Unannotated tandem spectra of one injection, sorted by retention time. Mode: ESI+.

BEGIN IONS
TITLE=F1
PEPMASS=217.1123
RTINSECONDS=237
103.0437 50
104.0637 66
105.0421 60
109.0689 45
111.0826 49
112.1124 41
129.0363 48
130.0580 100
131.0561 56
157.0849 41
END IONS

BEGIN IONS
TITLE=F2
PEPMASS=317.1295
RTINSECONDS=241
103.0475 8
115.0493 9
117.0580 15
130.0638 100
131.0662 11
132.0767 15
144.0729 6
158.0538 15
160.0894 6
317.1307 25
END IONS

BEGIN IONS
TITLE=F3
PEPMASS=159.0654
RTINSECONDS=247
100.0165 29
102.0438 18
102.9355 8
103.0520 71
113.0243 11
117.0787 9
120.0685 15
129.0456 17
130.0612 100
132.0961 8
END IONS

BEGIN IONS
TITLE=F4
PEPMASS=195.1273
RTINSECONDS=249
93.0526 37
104.0444 64
106.0806 44
107.0435 33
109.0840 90
110.0813 48
118.0376 39
119.0564 100
122.0716 50
124.0781 39
END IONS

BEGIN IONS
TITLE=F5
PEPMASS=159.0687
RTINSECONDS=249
100.0165 16
102.0422 20
103.0523 73
112.0194 8
115.0506 5
120.0556 15
128.0530 18
129.0492 10
130.0625 100
131.0669 9
END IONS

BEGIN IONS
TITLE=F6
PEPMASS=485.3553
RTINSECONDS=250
102.0891 18
109.0657 2
110.0790 2
269.0975 4
317.1393 2
337.1058 3
365.0596 3
427.1999 2
450.1342 3
485.3543 100
END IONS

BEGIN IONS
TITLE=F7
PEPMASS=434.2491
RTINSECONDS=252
110.0723 8
115.0553 5
126.0862 8
151.1001 5
258.1186 5
263.1637 12
307.0588 5
346.1783 5
417.2047 4
434.2456 100
END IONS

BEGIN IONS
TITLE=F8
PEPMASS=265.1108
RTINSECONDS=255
97.0183 10
103.0493 28
105.0688 100
111.8414 9
121.0741 17
122.0736 75
124.0720 16
134.0924 10
263.1441 31
265.1122 71
END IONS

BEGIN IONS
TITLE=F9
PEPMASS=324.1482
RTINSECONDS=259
110.0767 66
111.0841 53
115.0522 55
120.0576 90
121.0423 58
130.0599 71
304.1271 82
305.1227 100
308.1074 62
322.1352 88
END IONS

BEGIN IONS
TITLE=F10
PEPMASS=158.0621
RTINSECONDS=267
99.0866 10
100.0695 25
102.0402 20
103.0515 26
104.0529 11
128.0494 9
129.0427 10
130.0650 100
144.0495 11
158.0594 29
END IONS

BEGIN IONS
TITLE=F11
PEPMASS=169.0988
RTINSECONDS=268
88.0602 28
94.0613 67
98.0883 31
109.0697 100
110.0767 40
122.0782 67
123.0882 25
132.0528 26
138.0729 29
152.1014 26
END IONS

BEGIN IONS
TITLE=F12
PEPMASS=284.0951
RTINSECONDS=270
93.0443 13
103.0498 24
109.0738 11
110.0710 100
118.0620 10
120.0789 36
123.0762 13
130.0647 47
131.0654 10
158.0681 11
END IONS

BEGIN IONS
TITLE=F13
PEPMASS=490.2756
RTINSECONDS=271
100.0722 14
110.0589 13
121.0530 11
261.1116 19
263.1364 12
277.1081 15
285.1304 14
303.0872 11
431.1745 11
490.2764 100
END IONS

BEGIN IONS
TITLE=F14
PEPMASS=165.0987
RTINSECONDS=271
93.0322 26
98.0068 20
103.0503 37
104.0528 22
105.0672 100
106.0737 53
107.0363 18
120.0856 22
136.0737 24
138.0355 21
END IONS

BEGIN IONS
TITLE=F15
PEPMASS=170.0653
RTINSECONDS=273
94.0594 77
97.0066 70
104.0440 44
106.0731 55
108.0521 100
110.0922 32
116.0470 58
118.9682 40
151.1177 43
156.0645 38
END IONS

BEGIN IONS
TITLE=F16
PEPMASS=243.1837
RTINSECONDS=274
95.0826 5
102.0879 100
110.0980 4
115.0474 6
123.1137 12
128.1012 6
130.0658 16
131.0692 6
138.0631 4
159.0858 4
END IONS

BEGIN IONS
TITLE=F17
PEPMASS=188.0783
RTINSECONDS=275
97.0063 89
99.0214 94
106.0641 100
107.0710 89
112.0202 18
138.0366 66
139.0434 80
140.0501 86
152.0540 37
170.0638 87
END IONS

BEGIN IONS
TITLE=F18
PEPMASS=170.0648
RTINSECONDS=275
79.8800 47
94.0620 42
98.0071 44
99.0216 75
100.0721 49
106.0542 47
107.0711 100
137.0692 45
139.0447 52
152.0571 51
END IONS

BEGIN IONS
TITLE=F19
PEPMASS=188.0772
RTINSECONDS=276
97.0068 80
99.0220 76
106.0631 92
107.0702 86
112.0169 15
138.0371 73
139.0445 100
140.0515 91
152.0531 36
170.0649 96
END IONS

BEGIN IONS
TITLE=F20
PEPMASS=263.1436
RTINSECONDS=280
93.0571 10
95.0545 40
103.0438 12
107.0952 13
118.0344 10
123.0774 43
124.0844 14
258.9683 11
261.1220 39
263.1413 100
END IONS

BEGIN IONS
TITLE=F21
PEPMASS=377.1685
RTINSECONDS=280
136.0446 8
270.1528 15
296.1785 8
297.1749 8
313.1729 16
337.0138 7
358.0839 9
359.1544 13
375.1445 12
377.1701 100
END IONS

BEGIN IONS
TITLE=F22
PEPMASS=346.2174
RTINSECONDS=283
100.9995 14
102.0972 24
113.0388 12
130.0573 13
136.0988 12
285.0755 16
327.1238 48
329.1263 31
331.1587 13
346.2159 100
END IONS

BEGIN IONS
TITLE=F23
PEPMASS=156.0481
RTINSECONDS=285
96.0356 8
99.0017 15
104.1379 5
112.0192 66
113.0266 100
114.0456 59
115.0814 16
116.0614 7
125.0553 18
130.0588 70
END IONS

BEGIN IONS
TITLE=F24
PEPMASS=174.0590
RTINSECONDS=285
99.0118 13
102.0447 3
103.0524 17
112.0210 100
113.0275 85
114.0341 56
115.0331 6
116.0247 3
130.0647 37
156.0447 6
END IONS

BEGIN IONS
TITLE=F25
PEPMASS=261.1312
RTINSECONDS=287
97.0684 3
103.0554 3
106.0688 3
111.0863 3
123.0807 8
128.0611 5
137.0454 3
139.9574 3
259.1224 4
261.1300 100
END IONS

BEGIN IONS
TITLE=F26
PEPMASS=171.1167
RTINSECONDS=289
97.0128 7
98.0903 17
99.0140 22
99.1004 6
112.0195 100
113.0284 59
114.0556 10
125.0682 10
144.0818 7
156.0474 6
END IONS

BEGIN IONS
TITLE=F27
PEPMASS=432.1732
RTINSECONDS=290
123.0775 59
142.0703 19
285.0773 19
286.0823 19
302.1150 88
303.1060 16
304.1140 14
313.0295 14
414.1576 32
432.1693 100
END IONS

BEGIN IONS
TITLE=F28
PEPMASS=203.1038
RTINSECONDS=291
91.0488 49
92.0418 43
93.0464 44
103.0491 98
107.0486 59
109.0716 72
117.0561 100
121.0628 98
122.0641 82
130.0625 51
END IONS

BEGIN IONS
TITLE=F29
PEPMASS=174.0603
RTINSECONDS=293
99.0104 13
102.0422 2
103.0510 11
112.0203 100
113.0274 94
114.0335 56
115.0340 7
116.0293 3
130.0641 21
156.0480 5
END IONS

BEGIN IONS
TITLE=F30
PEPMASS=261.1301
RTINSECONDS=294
93.0530 4
97.0664 4
99.0571 3
103.0524 4
108.0610 4
122.0689 6
123.0787 51
130.0595 11
131.0640 3
261.1305 100
END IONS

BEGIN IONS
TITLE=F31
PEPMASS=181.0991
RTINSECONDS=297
94.0651 32
106.0631 30
109.0776 53
118.0509 40
120.0598 41
121.0735 76
122.0860 100
133.0714 94
135.0947 64
139.0655 30
END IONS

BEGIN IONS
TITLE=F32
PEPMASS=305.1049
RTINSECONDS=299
96.0373 6
109.0648 6
110.0659 7
122.0686 7
123.0802 6
277.1180 28
286.1351 7
287.1287 8
303.1162 6
305.1070 100
END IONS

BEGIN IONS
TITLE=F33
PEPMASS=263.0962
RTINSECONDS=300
91.0517 11
97.0727 10
101.0161 12
102.0416 10
102.0915 12
106.0465 13
122.0718 43
123.0755 100
130.0655 9
261.1205 30
END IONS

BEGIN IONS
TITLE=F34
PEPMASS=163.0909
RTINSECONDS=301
93.0567 10
95.0675 11
103.0397 14
105.0656 100
106.0711 18
107.0543 9
120.0787 13
121.0471 11
122.0872 9
146.0849 7
END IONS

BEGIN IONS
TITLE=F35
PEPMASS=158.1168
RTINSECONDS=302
98.0846 7
102.0445 84
103.0495 100
125.0132 41
129.0502 70
130.0931 42
131.0660 22
END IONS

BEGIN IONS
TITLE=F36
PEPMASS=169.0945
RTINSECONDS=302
94.0471 33
95.0653 50
97.0557 47
106.0675 38
107.0651 33
112.0358 67
122.0574 100
123.0830 55
139.0742 55
140.0439 30
END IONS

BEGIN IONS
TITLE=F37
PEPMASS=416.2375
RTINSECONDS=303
97.0187 6
99.0447 7
118.0820 9
126.0912 13
270.1073 8
275.0123 9
383.1432 7
398.0690 8
398.2257 9
416.2404 100
END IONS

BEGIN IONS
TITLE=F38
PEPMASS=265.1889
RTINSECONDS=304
91.0464 24
96.0550 26
97.0443 26
107.0491 37
118.0576 36
120.0532 21
123.0741 100
124.0132 33
124.0774 32
263.1238 26
END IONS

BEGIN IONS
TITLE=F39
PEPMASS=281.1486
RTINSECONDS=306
95.0639 25
103.0532 24
122.0700 66
123.0763 45
130.0660 33
138.0680 24
145.0751 17
265.0953 100
266.1006 32
279.1437 29
END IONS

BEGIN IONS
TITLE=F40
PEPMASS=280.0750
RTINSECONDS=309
95.0539 23
105.0622 17
122.0672 100
123.0733 46
138.0690 17
261.0731 17
262.1403 15
265.0947 63
278.1899 15
280.0732 55
END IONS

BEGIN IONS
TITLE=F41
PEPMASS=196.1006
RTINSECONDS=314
91.0466 10
93.0497 13
94.0584 11
95.0313 13
98.0561 9
104.0487 8
109.0476 9
120.0702 8
121.0693 17
122.0598 100
END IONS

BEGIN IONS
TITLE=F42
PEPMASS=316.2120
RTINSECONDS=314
99.0423 15
102.0892 10
109.0370 5
115.0461 9
130.0655 5
159.0616 8
299.0928 10
300.0979 15
301.1113 8
316.2093 100
END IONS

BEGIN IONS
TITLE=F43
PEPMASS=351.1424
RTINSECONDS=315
110.0730 17
123.0768 37
144.0698 16
164.0706 18
271.0316 41
289.0548 28
319.1204 100
319.2309 20
320.1110 39
349.1653 16
END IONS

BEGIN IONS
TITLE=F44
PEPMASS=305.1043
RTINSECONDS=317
96.0523 3
97.0149 3
122.0697 5
123.0750 9
138.0409 3
262.1310 3
277.1107 42
278.1138 4
279.1243 6
305.1060 100
END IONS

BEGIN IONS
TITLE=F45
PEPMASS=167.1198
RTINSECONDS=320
94.0272 37
95.0552 32
107.0661 35
108.0565 30
112.0379 100
114.0420 30
115.0581 43
122.0682 46
135.0864 43
137.1010 26
END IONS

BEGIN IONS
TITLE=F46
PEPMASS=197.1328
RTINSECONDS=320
95.0437 34
97.0633 53
108.0629 66
109.0447 31
110.0590 31
117.0672 45
122.0630 100
123.0621 39
133.0780 33
135.0863 46
END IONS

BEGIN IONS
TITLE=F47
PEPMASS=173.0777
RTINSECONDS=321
91.0496 26
96.0597 23
102.0440 100
103.0486 17
112.0202 38
113.0250 26
114.0367 13
129.0511 36
130.0764 18
132.0665 26
END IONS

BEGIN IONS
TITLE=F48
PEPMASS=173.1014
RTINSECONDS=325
91.0482 51
95.0565 99
102.0390 100
103.0514 78
112.0200 84
113.0254 58
114.0309 38
127.0400 17
129.0458 25
130.0603 61
END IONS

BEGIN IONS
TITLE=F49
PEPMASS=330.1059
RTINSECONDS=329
111.0541 26
113.0281 23
114.0395 28
122.0651 31
130.0661 100
266.0816 28
268.1151 32
296.1017 30
311.1473 30
328.1499 61
END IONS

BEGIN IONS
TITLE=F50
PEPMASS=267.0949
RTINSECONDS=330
95.0663 2
106.0586 2
107.0556 3
108.0511 3
109.0444 2
115.0508 2
121.0530 2
149.0793 9
150.0764 3
265.1084 100
END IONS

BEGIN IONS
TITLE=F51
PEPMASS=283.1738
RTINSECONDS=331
93.0498 10
123.0878 13
130.0664 18
133.0811 15
135.0761 16
264.1080 11
265.0870 24
266.0680 11
267.0843 100
268.0937 13
END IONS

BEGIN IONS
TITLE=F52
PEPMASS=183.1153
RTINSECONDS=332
94.0341 40
95.0547 55
97.0571 38
107.0558 81
109.0738 39
121.0748 95
122.0808 50
123.0869 100
139.0885 38
143.0531 38
END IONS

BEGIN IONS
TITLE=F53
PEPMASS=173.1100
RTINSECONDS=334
91.0512 100
95.0564 83
96.0578 16
102.0523 12
103.0474 22
104.0472 47
113.0366 12
114.0479 11
130.0564 45
131.0612 22
END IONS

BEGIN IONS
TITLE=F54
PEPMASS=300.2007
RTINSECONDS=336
115.0528 11
121.0634 10
123.0747 12
133.0801 36
261.1245 23
282.1217 12
283.1730 100
284.1767 41
285.1343 29
298.1353 11
END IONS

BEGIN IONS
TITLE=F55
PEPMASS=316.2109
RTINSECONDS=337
102.0885 100
103.0351 7
118.0617 7
125.0680 9
128.0488 8
130.0619 10
146.0517 7
147.0669 7
298.1364 8
314.1039 7
END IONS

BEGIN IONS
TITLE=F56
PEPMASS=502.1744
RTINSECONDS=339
98.0516 91
107.0529 100
136.0714 68
261.1165 92
262.1190 45
282.1245 41
292.9374 42
300.1399 84
428.1267 38
483.2367 47
END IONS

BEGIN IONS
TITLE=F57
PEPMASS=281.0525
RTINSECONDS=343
122.0714 20
123.0785 62
124.0714 6
132.0730 8
147.0901 12
261.1258 4
263.1422 4
279.0934 7
279.1544 6
281.0547 100
END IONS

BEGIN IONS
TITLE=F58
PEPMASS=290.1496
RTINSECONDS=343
103.0546 21
105.0541 11
129.0555 15
130.0640 73
132.0697 12
156.0784 10
157.0755 19
273.1499 18
288.1271 9
290.1519 100
END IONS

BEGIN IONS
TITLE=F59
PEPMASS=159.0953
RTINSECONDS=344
91.0547 48
99.0768 100
102.0438 52
103.0519 73
105.0747 37
117.0567 40
118.0667 65
128.0389 34
131.0684 69
143.0719 32
END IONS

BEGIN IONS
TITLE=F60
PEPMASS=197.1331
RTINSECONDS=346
97.0633 12
98.0537 23
100.0704 100
105.0634 17
124.1081 85
125.0760 13
127.0843 10
141.1349 27
154.0797 10
169.1267 10
END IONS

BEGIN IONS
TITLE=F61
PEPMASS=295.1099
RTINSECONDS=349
91.0483 100
92.0539 24
103.0515 94
119.0589 16
120.0795 19
130.0603 25
131.0486 16
231.1171 19
265.1236 12
293.1130 13
END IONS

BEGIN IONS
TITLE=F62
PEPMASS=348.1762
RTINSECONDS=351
93.0420 72
96.0433 55
113.0286 74
118.0634 87
282.1575 56
284.1968 55
303.1499 82
320.1799 54
329.1410 56
332.1005 100
END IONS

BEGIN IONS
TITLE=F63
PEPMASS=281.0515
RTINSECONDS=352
95.0581 5
96.0649 5
108.0536 4
117.9781 9
122.0688 33
123.0775 80
124.0776 4
130.0558 4
265.0857 5
281.0521 100
END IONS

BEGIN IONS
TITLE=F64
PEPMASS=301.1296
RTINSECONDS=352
103.0536 15
109.0655 6
115.0577 11
116.0529 8
130.0640 77
131.0697 14
281.1486 8
283.1169 8
284.1032 66
285.1198 100
END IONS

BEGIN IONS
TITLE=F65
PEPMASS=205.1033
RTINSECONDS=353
91.0495 18
103.0522 100
104.0524 13
105.0628 11
106.0632 4
114.0400 16
117.0568 18
118.0627 7
120.0789 100
132.0787 10
END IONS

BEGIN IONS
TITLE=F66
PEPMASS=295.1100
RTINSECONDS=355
91.0511 100
103.0546 86
120.0729 31
123.0832 25
130.0614 30
132.0743 22
146.0612 28
158.0607 24
231.1227 20
293.1402 21
END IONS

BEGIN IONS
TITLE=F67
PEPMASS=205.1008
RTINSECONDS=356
91.0484 34
103.0519 69
104.0529 9
105.0706 7
114.0392 15
117.0571 12
120.0777 100
121.0799 19
130.0620 8
132.0753 9
END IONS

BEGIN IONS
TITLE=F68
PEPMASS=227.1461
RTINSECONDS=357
106.0582 41
107.0583 75
108.0712 57
115.0524 90
121.0727 100
122.0808 43
128.0553 38
133.0728 42
147.0871 46
149.1032 57
END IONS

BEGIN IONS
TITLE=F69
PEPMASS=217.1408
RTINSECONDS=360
91.0531 7
97.0713 100
98.0712 15
102.0434 14
103.0495 48
104.0506 18
107.0616 6
115.0527 10
121.0625 79
130.0625 6
END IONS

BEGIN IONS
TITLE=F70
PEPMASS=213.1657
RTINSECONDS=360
85.0728 22
94.0596 22
96.0746 33
97.0724 39
98.0910 27
108.0623 22
111.0892 47
115.0592 21
143.0637 38
153.1407 100
END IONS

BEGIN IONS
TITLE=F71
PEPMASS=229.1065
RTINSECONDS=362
113.0733 43
114.0639 26
115.0587 81
116.0555 33
128.0616 21
129.0500 28
154.0648 100
155.0699 37
181.0785 26
182.0873 64
END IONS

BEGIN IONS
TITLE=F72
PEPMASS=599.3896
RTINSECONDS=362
95.0852 3
115.0376 3
123.1105 5
278.1048 3
283.1308 4
285.1848 5
301.1262 5
376.1464 3
597.2673 6
599.3835 100
END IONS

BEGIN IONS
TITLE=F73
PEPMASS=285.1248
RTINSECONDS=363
95.0670 7
109.0731 7
112.1111 8
129.0481 7
170.0124 7
255.1192 32
266.1135 7
268.1431 14
269.1320 8
285.1282 100
END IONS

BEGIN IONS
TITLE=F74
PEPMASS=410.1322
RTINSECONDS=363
123.0821 36
272.1439 6
278.0923 100
279.0899 13
300.1088 7
324.2000 7
347.1579 6
368.2309 33
369.2191 9
408.1857 9
END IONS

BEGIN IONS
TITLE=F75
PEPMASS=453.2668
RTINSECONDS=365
113.0756 100
153.1348 74
227.1385 41
261.1539 43
264.1127 41
293.1196 66
331.1071 49
391.1908 46
392.1960 45
451.1811 67
END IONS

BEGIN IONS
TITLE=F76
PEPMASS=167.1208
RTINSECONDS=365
94.0583 36
95.0568 37
99.0478 38
105.0454 34
106.0801 49
107.0697 39
109.0708 38
122.0819 70
123.0908 100
149.1071 49
END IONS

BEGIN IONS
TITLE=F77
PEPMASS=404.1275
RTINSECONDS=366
138.0828 12
176.0928 13
270.0712 36
288.0876 100
289.0957 15
289.1759 11
347.1054 12
357.1725 11
389.1143 10
402.2011 18
END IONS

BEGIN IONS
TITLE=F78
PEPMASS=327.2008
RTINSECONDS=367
103.0477 46
120.0423 48
165.0513 57
282.1393 66
283.1508 56
291.0864 54
297.1348 80
308.1389 61
310.1191 52
325.1405 100
END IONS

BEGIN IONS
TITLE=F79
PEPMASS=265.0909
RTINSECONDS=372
91.0484 47
94.0596 63
103.0455 47
107.0457 42
120.0620 41
121.0596 64
127.0264 58
130.0643 100
192.1087 43
263.1384 83
END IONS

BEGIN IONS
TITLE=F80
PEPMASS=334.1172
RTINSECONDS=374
113.0340 14
115.0537 5
123.0710 6
130.0622 28
141.0596 6
260.0750 7
270.1224 100
271.1356 16
302.1049 7
332.1524 13
END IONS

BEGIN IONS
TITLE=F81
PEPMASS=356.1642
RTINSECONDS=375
91.0505 12
103.0517 22
121.0622 100
262.0969 17
264.1154 7
290.0921 25
307.1165 51
324.1416 55
325.1409 13
354.1596 9
END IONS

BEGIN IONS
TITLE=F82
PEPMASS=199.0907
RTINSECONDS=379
117.0534 21
126.0419 25
127.0522 100
128.0491 80
129.0462 32
153.0554 36
154.0648 49
155.0611 97
156.0560 23
181.0746 48
END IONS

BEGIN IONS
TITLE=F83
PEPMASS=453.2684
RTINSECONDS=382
111.0912 27
114.0836 66
115.0874 10
124.1087 100
125.0701 17
126.1255 16
136.1096 30
153.1407 25
181.1296 10
227.1421 46
END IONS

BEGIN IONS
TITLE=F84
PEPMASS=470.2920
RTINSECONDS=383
103.0596 4
111.0880 10
114.0797 14
117.0290 3
124.1060 17
130.0635 100
132.0758 4
153.1402 6
227.1426 10
468.2169 4
END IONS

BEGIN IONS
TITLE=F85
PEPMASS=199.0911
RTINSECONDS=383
126.0427 30
127.0520 100
128.0503 55
129.0429 25
145.0608 19
146.0600 21
153.0567 28
154.0636 47
155.0605 74
181.0781 45
END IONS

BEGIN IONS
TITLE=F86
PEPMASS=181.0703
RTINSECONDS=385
91.0493 26
94.0387 12
102.0409 11
103.0499 28
104.0461 15
108.0866 15
121.0649 100
127.0577 12
153.0769 11
155.0572 23
END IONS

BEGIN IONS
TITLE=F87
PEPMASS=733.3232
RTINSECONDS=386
299.0669 16
322.0709 12
489.1704 13
490.1741 11
506.1823 97
507.1870 100
508.1833 38
524.1906 13
525.1856 14
548.2128 21
END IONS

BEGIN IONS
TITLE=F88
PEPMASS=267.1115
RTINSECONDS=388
89.0401 26
94.0547 29
102.0425 32
109.1208 23
113.9934 25
128.0461 26
131.0624 26
149.0738 36
234.0668 27
265.1247 100
END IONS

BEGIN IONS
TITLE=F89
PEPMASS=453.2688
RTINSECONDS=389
111.0878 35
114.0801 100
124.1106 79
125.0727 18
126.1249 35
136.1085 29
153.1359 85
227.1398 59
228.1370 25
412.2567 18
END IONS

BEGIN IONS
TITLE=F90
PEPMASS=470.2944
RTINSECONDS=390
113.0637 19
114.0876 72
121.0223 23
130.0620 100
227.1228 21
251.0520 20
258.0759 17
333.1036 24
378.1742 23
379.7085 33
END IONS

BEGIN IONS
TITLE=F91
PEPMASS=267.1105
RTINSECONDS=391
105.0748 34
108.0753 59
121.0578 47
124.0940 37
130.0614 100
148.0676 36
153.0706 37
157.0763 32
247.1673 40
265.1546 46
END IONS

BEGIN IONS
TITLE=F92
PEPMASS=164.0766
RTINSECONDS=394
95.0346 78
103.0439 29
104.0440 23
105.0683 100
106.0794 29
117.0487 25
119.0303 24
120.0458 57
124.0612 24
133.0464 25
END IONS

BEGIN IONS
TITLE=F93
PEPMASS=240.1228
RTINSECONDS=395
103.0511 34
110.0581 15
127.0531 50
128.0473 38
146.0639 14
147.0551 15
153.0623 20
154.0670 100
155.0605 69
181.0742 20
END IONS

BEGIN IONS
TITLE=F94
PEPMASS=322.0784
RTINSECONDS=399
123.0774 34
124.0780 23
136.0578 16
137.0601 12
262.1140 12
264.1071 19
290.1480 27
305.1373 12
307.1159 27
320.1670 100
END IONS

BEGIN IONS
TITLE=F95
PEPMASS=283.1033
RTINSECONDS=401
107.0657 3
182.0850 13
206.0854 3
221.1172 3
223.1162 3
249.0981 11
265.0957 33
266.1196 15
267.1111 100
268.1109 9
END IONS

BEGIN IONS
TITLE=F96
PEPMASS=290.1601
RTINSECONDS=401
107.0476 8
119.0301 10
130.0606 54
136.0645 12
256.1522 9
258.1183 10
272.0976 10
273.1385 13
274.1594 10
290.1589 100
END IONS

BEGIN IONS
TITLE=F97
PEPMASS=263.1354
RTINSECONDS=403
91.0499 26
103.0494 11
107.0482 100
108.0563 11
114.0388 7
119.0495 5
120.0765 22
122.0678 7
136.0767 20
261.1281 8
END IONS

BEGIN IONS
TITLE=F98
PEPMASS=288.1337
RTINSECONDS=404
103.0517 26
104.0490 9
123.0715 10
130.0632 100
131.0641 13
136.0717 7
148.0542 7
269.1181 10
286.1336 17
288.1317 10
END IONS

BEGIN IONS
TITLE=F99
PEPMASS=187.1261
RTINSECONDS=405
91.0508 44
95.0547 30
96.0547 17
98.0548 19
100.0261 19
109.0793 100
110.0789 49
112.0786 18
116.0468 19
118.0507 21
END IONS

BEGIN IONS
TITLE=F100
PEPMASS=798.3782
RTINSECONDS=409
120.0817 3
261.1230 100
262.1243 34
263.1249 4
278.1467 2
283.0966 3
410.1753 2
521.2365 31
522.2403 19
523.2407 5
END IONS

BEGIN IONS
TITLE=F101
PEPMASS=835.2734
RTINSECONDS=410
261.1240 20
286.0411 20
315.0341 40
316.0432 22
333.0367 33
372.1106 21
376.0697 23
575.1548 100
576.1663 25
616.1992 22
END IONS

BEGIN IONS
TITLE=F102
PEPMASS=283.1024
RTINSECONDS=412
103.0471 7
122.0718 6
123.0823 12
124.0950 6
155.0581 5
182.0863 9
265.0925 54
266.1018 9
267.1134 100
281.1276 9
END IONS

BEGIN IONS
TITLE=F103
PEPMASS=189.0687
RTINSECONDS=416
89.0351 52
102.0318 9
104.0568 9
114.0293 21
116.0498 100
117.0522 51
131.0569 9
134.0626 14
144.0488 9
172.0346 13
END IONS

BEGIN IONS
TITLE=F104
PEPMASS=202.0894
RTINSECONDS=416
104.0482 10
105.0611 10
115.0530 100
116.0536 31
117.0549 36
118.0595 14
130.0650 56
142.0652 14
143.0704 41
160.0732 9
END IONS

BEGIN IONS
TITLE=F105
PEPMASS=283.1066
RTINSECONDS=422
99.0703 7
105.0565 8
108.0648 8
113.0142 7
119.0400 8
167.0606 7
265.0920 44
266.0918 9
267.1104 100
268.1250 7
END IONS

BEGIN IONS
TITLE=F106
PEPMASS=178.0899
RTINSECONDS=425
103.0519 30
104.0493 51
105.0590 24
106.0625 27
109.0782 19
115.0509 100
117.0540 96
118.0609 32
130.0632 41
132.0653 39
END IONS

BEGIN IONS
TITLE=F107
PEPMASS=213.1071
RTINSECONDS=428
99.0388 2
113.0387 3
115.0525 100
116.0545 13
140.0478 17
141.0576 4
142.0625 2
167.0658 4
168.0737 2
195.0966 5
END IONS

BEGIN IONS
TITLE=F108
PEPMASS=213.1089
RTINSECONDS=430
113.0369 3
114.0361 2
115.0527 100
116.0540 13
140.0488 20
141.0548 5
142.0628 3
167.0687 4
195.0944 8
196.0977 2
END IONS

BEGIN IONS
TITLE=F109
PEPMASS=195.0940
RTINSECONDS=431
92.0495 5
109.0778 6
115.0520 100
116.0579 11
117.0497 22
118.0475 5
132.0547 5
135.0634 8
140.0458 9
141.0637 9
END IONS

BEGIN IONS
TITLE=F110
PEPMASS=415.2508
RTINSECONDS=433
91.0514 79
102.0837 47
105.0717 64
137.0226 47
139.0518 50
258.1541 60
358.1388 83
398.3302 55
400.1719 71
413.1971 100
END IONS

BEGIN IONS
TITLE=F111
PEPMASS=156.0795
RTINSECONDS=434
102.0393 92
102.9859 5
103.0534 47
126.0458 36
128.0812 60
129.0640 95
130.0617 100
END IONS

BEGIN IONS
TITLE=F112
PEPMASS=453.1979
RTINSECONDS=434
122.0803 51
133.0721 52
284.1148 52
335.0906 63
369.1463 65
377.1073 52
395.1631 61
398.0786 63
418.1332 61
451.2181 100
END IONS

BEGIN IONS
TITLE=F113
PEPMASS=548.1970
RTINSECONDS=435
120.0837 100
288.0878 66
298.1010 62
309.1263 64
323.0683 66
372.1381 70
416.2633 62
450.1033 64
491.1790 66
516.2127 74
END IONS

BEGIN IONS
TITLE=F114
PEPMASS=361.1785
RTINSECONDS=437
96.9978 3
105.0736 3
139.1200 11
273.9920 3
333.0540 14
334.0454 4
339.1005 5
343.1618 4
359.1734 11
361.1734 100
END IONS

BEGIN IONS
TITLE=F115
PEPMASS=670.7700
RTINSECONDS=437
261.1270 48
264.1325 25
280.0916 100
317.0734 83
318.0833 23
410.2888 28
412.2101 28
412.6803 26
431.0565 34
583.2032 35
END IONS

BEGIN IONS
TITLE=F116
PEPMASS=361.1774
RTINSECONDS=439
91.0484 3
97.0731 3
138.0665 3
139.1200 5
317.0592 3
333.0553 8
339.1237 4
356.0609 3
359.1448 4
361.1773 100
END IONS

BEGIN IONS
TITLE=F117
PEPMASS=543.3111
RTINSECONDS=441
280.0932 6
283.1038 100
284.1013 19
301.1173 6
406.0028 4
500.3022 28
501.3439 6
541.2008 4
541.3091 5
543.3126 14
END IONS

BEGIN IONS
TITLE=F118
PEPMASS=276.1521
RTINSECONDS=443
94.0398 29
102.0436 21
103.0486 18
105.0678 50
109.0650 20
119.0351 71
128.0627 26
136.0616 100
258.1297 19
274.1125 22
END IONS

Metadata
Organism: Bacteria (unidentified marine isolate)
Instrument: micrOTOF-Q II
Method: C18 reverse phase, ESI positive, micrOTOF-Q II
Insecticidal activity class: C
Medium: A1 liquid medium
Material: bacterial culture extract
Extract: ethyl acetate
Study: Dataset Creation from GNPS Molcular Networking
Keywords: Marine, Bacteria
